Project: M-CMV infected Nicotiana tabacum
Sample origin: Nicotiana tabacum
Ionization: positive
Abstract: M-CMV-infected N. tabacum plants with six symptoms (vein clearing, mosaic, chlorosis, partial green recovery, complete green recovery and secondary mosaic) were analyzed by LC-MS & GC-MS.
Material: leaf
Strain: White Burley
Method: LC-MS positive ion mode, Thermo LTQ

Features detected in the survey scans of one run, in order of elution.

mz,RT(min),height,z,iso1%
603.6,4.49,2.2e4,1,31
638.5,4.49,1.9e4,1,48
310.3,4.49,1.9e4,-,-
465.4,4.49,1.6e4,-,-
328.3,4.49,1.3e4,-,-
307.3,4.49,1.3e4,-,-
447.4,4.49,1.1e4,-,-
500.2,4.49,1.0e4,-,-
637.5,4.50,1.7e4,-,-
361.3,4.50,1.7e4,-,-
321.3,4.50,1.1e4,-,-
592.5,4.50,1.1e4,-,-
291.2,4.51,2.3e4,-,-
363.4,4.51,5.1e4,1,24
427.4,4.51,5.0e4,-,-
305.3,4.51,5.0e4,1,26
546.5,4.51,1.5e4,-,-
313.3,4.51,1.3e4,-,-
308.3,4.52,1.6e4,-,-
80.2,4.52,1.0e4,-,-
524.5,4.53,2.8e4,1,40
523.4,4.53,2.7e4,-,-
393.4,4.53,1.3e4,-,-
547.6,4.53,1.2e4,-,-
293.3,4.54,5.9e4,1,23
522.5,4.54,1.5e4,-,-
230.2,4.54,5.5e4,-,-
408.2,4.54,2.8e4,-,-
252.2,4.54,1.9e4,-,-
545.5,4.54,1.3e4,-,-
424.3,4.54,1.0e4,-,-
420.3,4.55,4.9e4,-,-
425.4,4.55,4.9e4,1,27
402.3,4.55,1.7e4,-,-
333.3,4.55,1.6e4,-,-
574.3,4.55,1.3e4,-,-
409.3,4.55,1.3e4,-,-
351.4,4.55,1.2e4,-,-
880.3,4.55,1.1e4,-,-
414.5,4.55,1.0e4,-,-
332.2,4.56,4.3e4,-,-
379.4,4.56,2.9e4,-,-
421.4,4.56,2.3e4,-,-
337.3,4.56,2.0e4,-,-
271.3,4.56,1.7e4,-,-
749.6,4.56,1.4e4,-,-
543.3,4.57,1.1e4,-,-
927.9,4.57,2.4e4,-,-
467.4,4.57,1.3e4,-,-
584.3,4.57,1.1e4,-,-
290.2,4.58,1.9e4,-,-
377.3,4.58,1.8e4,-,-
214.2,4.59,2.6e4,-,-
312.4,4.59,1.9e4,-,-
162.1,4.59,1.6e4,-,-
236.2,4.59,1.2e4,-,-
311.4,4.59,1.2e4,-,-
215.2,4.59,2.5e4,-,-
237.2,4.59,2.2e4,-,-
195.4,4.60,5.8e4,-,-
293.3,4.60,3.4e4,-,-
288.1,4.60,3.2e4,-,-
272.2,4.60,1.3e4,-,-
253.2,4.60,1.0e4,-,-
462.7,4.61,1.6e4,-,-
439.2,4.61,2.9e4,-,-
438.4,4.61,2.1e4,-,-
254.2,4.61,1.8e4,-,-
299.3,4.61,1.7e4,-,-
255.3,4.61,1.7e4,-,-
416.3,4.61,1.2e4,-,-
230.2,4.62,3.3e4,-,-
440.0,4.62,2.8e4,-,-
282.1,4.62,2.2e4,-,-
372.2,4.62,2.1e4,-,-
134.1,4.62,2.1e4,-,-
432.3,4.62,2.0e4,-,-
340.3,4.62,1.8e4,-,-
240.2,4.62,1.7e4,-,-
300.3,4.62,1.4e4,-,-
342.4,4.62,1.3e4,-,-
277.2,4.62,1.3e4,-,-
424.2,4.62,1.3e4,-,-
419.6,4.62,1.0e4,-,-
144.2,4.63,2.8e4,-,-
371.1,4.63,2.5e4,-,-
267.3,4.63,2.0e4,-,-
458.4,4.63,1.2e4,-,-
216.3,4.63,2.9e4,-,-
386.2,4.63,2.0e4,-,-
702.6,4.63,1.4e4,-,-
473.3,4.64,4.4e4,1,42
396.4,4.64,1.4e4,-,-
387.4,4.64,1.3e4,-,-
391.2,4.65,4.5e4,-,-
388.2,4.65,4.4e4,-,-
373.3,4.65,3.4e4,-,-
395.3,4.65,2.8e4,-,-
394.3,4.65,2.5e4,-,-
327.4,4.65,2.5e4,-,-
326.2,4.65,2.0e4,-,-
374.3,4.65,2.0e4,-,-
308.2,4.65,1.9e4,-,-
291.3,4.65,1.7e4,-,-
371.3,4.65,1.3e4,-,-
413.5,4.65,1.1e4,-,-
794.3,4.66,3.5e4,1,38
261.2,4.66,2.3e4,-,-
325.3,4.66,2.1e4,-,-
885.7,4.66,1.4e4,-,-
320.2,4.66,1.1e4,-,-
86.4,4.66,2.8e4,-,-
256.2,4.66,2.6e4,-,-
697.6,4.66,1.8e4,1,39
527.5,4.66,1.4e4,-,-
400.3,4.66,1.1e4,-,-
337.3,4.67,5.1e4,-,-
269.3,4.67,4.9e4,-,-
333.1,4.67,4.7e4,-,-
426.3,4.67,4.6e4,1,40
338.3,4.67,2.1e4,-,-
270.3,4.67,1.7e4,-,-
284.3,4.67,1.5e4,-,-
335.3,4.67,1.5e4,-,-
329.4,4.67,1.4e4,-,-
257.2,4.67,1.2e4,-,-
541.4,4.67,1.1e4,1,56
382.4,4.67,1.1e4,-,-
313.4,4.68,4.8e4,-,-
330.3,4.68,4.0e4,-,-
431.4,4.68,2.7e4,-,-
358.2,4.68,1.7e4,-,-
425.5,4.68,1.6e4,-,-
734.3,4.68,1.5e4,1,56
312.4,4.68,1.4e4,-,-
466.3,4.69,5.0e4,1,23
471.4,4.69,3.5e4,1,40
523.5,4.69,2.6e4,1,50
518.0,4.69,2.0e4,-,-
293.3,4.69,2.0e4,-,-
404.3,4.69,1.2e4,-,-
776.5,4.69,1.1e4,-,-
401.5,4.69,1.1e4,-,-
881.7,4.69,1.0e4,-,-
363.4,4.70,2.9e4,-,-
442.4,4.70,2.8e4,1,40
463.4,4.70,1.6e4,-,-
517.5,4.70,1.2e4,-,-
451.5,4.70,1.1e4,-,-
389.4,4.71,3.0e4,-,-
174.1,4.71,1.9e4,-,-
157.1,4.71,1.6e4,-,-
411.4,4.71,1.3e4,-,-
412.4,4.71,1.1e4,-,-
479.4,4.71,3.5e4,-,-
235.1,4.71,2.8e4,-,-
160.2,4.71,1.4e4,-,-
236.2,4.71,1.4e4,-,-
223.1,4.72,4.1e4,-,-
124.0,4.72,3.7e4,-,-
794.0,4.72,1.6e4,-,-
107.0,4.72,1.4e4,-,-
224.1,4.72,1.3e4,-,-
921.6,4.72,1.2e4,-,-
339.4,4.73,3.9e4,-,-
419.3,4.73,2.3e4,-,-
177.1,4.73,1.3e4,-,-
457.5,4.73,1.1e4,-,-
685.6,4.74,4.3e4,1,58
368.3,4.74,2.2e4,-,-
680.1,4.74,1.1e4,-,-
475.4,4.74,1.1e4,-,-
501.6,4.75,5.2e4,-,-
94.1,4.75,1.8e4,-,-
688.4,4.75,1.5e4,1,54
287.2,4.75,6.0e4,-,-
822.5,4.75,4.4e4,1,44
325.0,4.75,4.1e4,-,-
569.5,4.75,1.2e4,-,-
449.4,4.75,1.1e4,-,-
558.5,4.75,1.1e4,-,-
617.5,4.75,1.0e4,-,-
469.5,4.75,1.0e4,1,45
588.3,4.76,4.5e4,1,46
315.3,4.76,2.5e4,-,-
293.3,4.76,2.5e4,-,-
389.4,4.76,2.3e4,-,-
593.5,4.76,2.0e4,-,-
831.8,4.76,1.5e4,-,-
525.4,4.76,1.5e4,-,-
511.4,4.76,1.2e4,-,-
850.4,4.76,1.1e4,-,-
882.1,4.76,1.0e4,-,-
221.2,4.77,3.2e4,-,-
215.3,4.77,2.1e4,-,-
474.4,4.77,1.8e4,-,-
821.1,4.77,1.3e4,-,-
794.5,4.77,1.3e4,-,-
350.4,4.77,1.1e4,-,-
804.7,4.77,2.0e4,-,-
291.3,4.77,1.5e4,-,-
480.4,4.77,1.4e4,-,-
340.5,4.78,4.1e4,-,-
296.3,4.78,1.9e4,-,-
447.4,4.78,1.7e4,-,-
263.3,4.78,1.4e4,-,-
667.6,4.78,1.4e4,-,-
612.3,4.78,1.0e4,-,-
384.5,4.79,2.1e4,-,-
345.4,4.79,1.6e4,-,-
566.4,4.79,1.4e4,-,-
422.3,4.79,5.5e4,1,30
406.5,4.79,4.7e4,-,-
427.4,4.79,4.6e4,1,29
405.3,4.79,1.5e4,-,-
272.3,4.80,2.0e4,-,-
981.3,4.80,1.4e4,-,-
421.5,4.80,1.4e4,-,-
214.3,4.81,5.1e4,-,-
927.1,4.81,1.6e4,-,-
882.7,4.81,1.1e4,-,-
361.4,4.82,3.4e4,-,-
924.2,4.82,1.5e4,-,-
953.6,4.82,1.3e4,-,-
625.3,4.82,1.0e4,-,-
227.2,4.82,4.6e4,-,-
695.7,4.82,2.9e4,-,-
681.2,4.82,2.0e4,-,-
307.3,4.82,1.7e4,-,-
672.7,4.82,1.7e4,-,-
454.3,4.82,1.7e4,-,-
459.5,4.82,1.6e4,1,43
322.3,4.82,1.4e4,-,-
998.3,4.82,1.4e4,-,-
409.3,4.82,1.3e4,-,-
724.4,4.82,1.1e4,-,-
311.2,4.83,5.4e4,-,-
373.4,4.83,4.6e4,-,-
385.3,4.83,2.4e4,-,-
702.4,4.83,2.3e4,-,-
220.3,4.83,2.0e4,-,-
393.1,4.83,1.7e4,-,-
710.3,4.83,1.6e4,-,-
982.4,4.83,1.5e4,-,-
723.4,4.83,1.4e4,-,-
383.3,4.83,1.4e4,-,-
431.3,4.83,1.3e4,1,39
433.5,4.83,1.3e4,-,-
732.5,4.83,1.1e4,1,66
823.3,4.83,1.0e4,-,-
946.8,4.83,1.0e4,-,-
705.4,4.83,1.0e4,-,-
410.3,4.83,1.0e4,-,-
315.3,4.83,4.5e4,-,-
594.5,4.83,1.8e4,-,-
316.3,4.83,1.7e4,-,-
879.8,4.83,1.5e4,1,59
864.3,4.83,1.3e4,-,-
595.6,4.83,1.3e4,-,-
875.5,4.83,1.2e4,-,-
911.6,4.83,1.1e4,-,-
458.4,4.83,1.0e4,-,-
551.5,4.84,2.1e4,-,-
504.5,4.84,1.7e4,-,-
334.5,4.84,1.7e4,-,-
550.4,4.84,1.7e4,-,-
617.5,4.84,1.1e4,-,-
268.2,4.85,4.8e4,-,-
429.4,4.85,4.1e4,1,42
505.6,4.85,2.4e4,-,-
272.2,4.85,1.9e4,-,-
273.3,4.85,1.8e4,-,-
435.3,4.85,1.6e4,-,-
510.3,4.85,1.4e4,-,-
580.2,4.85,1.3e4,-,-
500.5,4.85,1.3e4,-,-
553.4,4.85,1.1e4,-,-
464.2,4.85,2.5e4,-,-
445.3,4.86,1.4e4,-,-
579.1,4.86,1.2e4,-,-
105.2,4.87,2.9e4,-,-
909.2,4.87,2.0e4,-,-
587.5,4.87,1.1e4,-,-
536.3,4.87,1.6e4,-,-
415.4,4.87,1.5e4,-,-
363.5,4.88,3.5e4,1,36
509.3,4.88,2.1e4,-,-
904.0,4.88,1.7e4,-,-
545.6,4.88,1.4e4,-,-
255.2,4.88,1.3e4,-,-
441.5,4.88,1.2e4,-,-
540.4,4.88,1.2e4,-,-
486.5,4.88,1.1e4,-,-
250.3,4.89,5.4e4,1,24
329.3,4.89,2.1e4,-,-
317.3,4.89,1.7e4,-,-
927.9,4.89,1.4e4,-,-
484.7,4.89,1.3e4,-,-
541.4,4.89,1.2e4,-,-
560.5,4.89,1.1e4,-,-
451.2,4.89,5.1e4,-,-
493.4,4.89,1.4e4,-,-
489.5,4.89,1.4e4,-,-
442.3,4.89,1.0e4,-,-
499.4,4.89,9.9e3,-,-
456.4,4.90,4.0e4,-,-
331.3,4.90,3.9e4,-,-
449.6,4.90,3.7e4,-,-
477.5,4.90,2.7e4,-,-
433.3,4.90,2.7e4,-,-
332.2,4.90,1.8e4,-,-
731.6,4.90,1.8e4,-,-
478.4,4.90,1.5e4,-,-
396.4,4.90,1.4e4,-,-
581.5,4.90,1.4e4,-,-
726.4,4.90,1.2e4,-,-
590.5,4.91,1.6e4,-,-
802.6,4.91,1.0e4,-,-
310.3,4.92,1.8e4,-,-
734.3,4.92,1.1e4,-,-
963.0,4.92,1.0e4,-,-
322.2,4.92,6.1e4,-,-
286.5,4.92,4.4e4,-,-
522.4,4.92,1.5e4,-,-
461.4,4.92,1.4e4,-,-
617.7,4.92,1.4e4,-,-
488.4,4.92,1.3e4,-,-
531.6,4.92,1.3e4,-,-
543.4,4.92,1.2e4,-,-
817.8,4.92,1.2e4,-,-
585.5,4.92,1.1e4,-,-
223.2,4.93,3.4e4,-,-
339.5,4.93,3.2e4,-,-
651.5,4.93,2.2e4,-,-
907.4,4.93,1.4e4,-,-
527.4,4.93,1.2e4,-,-
538.5,4.93,1.1e4,-,-
564.5,4.94,1.6e4,-,-
524.4,4.94,1.5e4,-,-
592.6,4.94,1.1e4,-,-
619.5,4.94,1.1e4,-,-
642.6,4.94,1.0e4,-,-
408.3,4.94,1.0e4,-,-
529.5,4.94,5.1e4,1,29
274.4,4.94,2.8e4,-,-
418.2,4.94,2.7e4,-,-
389.3,4.94,2.3e4,-,-
403.4,4.94,2.3e4,-,-
377.4,4.94,2.2e4,-,-
462.3,4.94,2.1e4,-,-
523.5,4.94,2.0e4,-,-
456.4,4.94,2.0e4,-,-
795.3,4.94,1.6e4,-,-
467.4,4.94,1.6e4,-,-
620.4,4.94,1.6e4,-,-
417.3,4.94,1.5e4,-,-
506.7,4.94,1.4e4,-,-
471.4,4.94,1.2e4,-,-
625.5,4.94,1.1e4,-,-
213.2,4.95,5.0e4,-,-
375.4,4.95,4.3e4,-,-
739.1,4.95,3.7e4,-,-
313.3,4.95,3.6e4,-,-
387.4,4.95,2.8e4,-,-
415.1,4.95,1.4e4,-,-
308.4,4.95,1.3e4,-,-
546.4,4.95,1.3e4,-,-
443.3,4.95,1.2e4,-,-
737.1,4.95,1.2e4,1,69
630.3,4.95,1.2e4,-,-
416.3,4.95,1.1e4,-,-
432.4,4.95,1.0e4,-,-
549.2,4.95,1.0e4,-,-
699.5,4.95,1.0e4,-,-
588.3,4.96,2.9e4,1,48
551.4,4.96,2.4e4,1,55
733.8,4.96,1.8e4,-,-
577.4,4.96,1.6e4,-,-
999.7,4.96,1.6e4,-,-
779.1,4.96,1.5e4,-,-
521.4,4.96,1.4e4,-,-
556.6,4.96,1.1e4,-,-
609.5,4.96,1.0e4,-,-
373.4,4.96,5.5e4,-,-
278.5,4.96,5.0e4,-,-
388.2,4.96,4.7e4,-,-
372.3,4.96,4.5e4,-,-
275.3,4.96,4.4e4,1,31
734.4,4.96,3.1e4,1,53
617.5,4.96,3.1e4,-,-
739.6,4.96,2.7e4,-,-
247.3,4.96,2.2e4,-,-
691.6,4.96,2.0e4,1,48
686.4,4.96,2.0e4,-,-
554.6,4.96,2.0e4,-,-
555.5,4.96,1.8e4,-,-
439.4,4.96,1.6e4,-,-
880.6,4.96,1.2e4,-,-
602.5,4.96,1.1e4,-,-
576.5,4.96,1.0e4,-,-
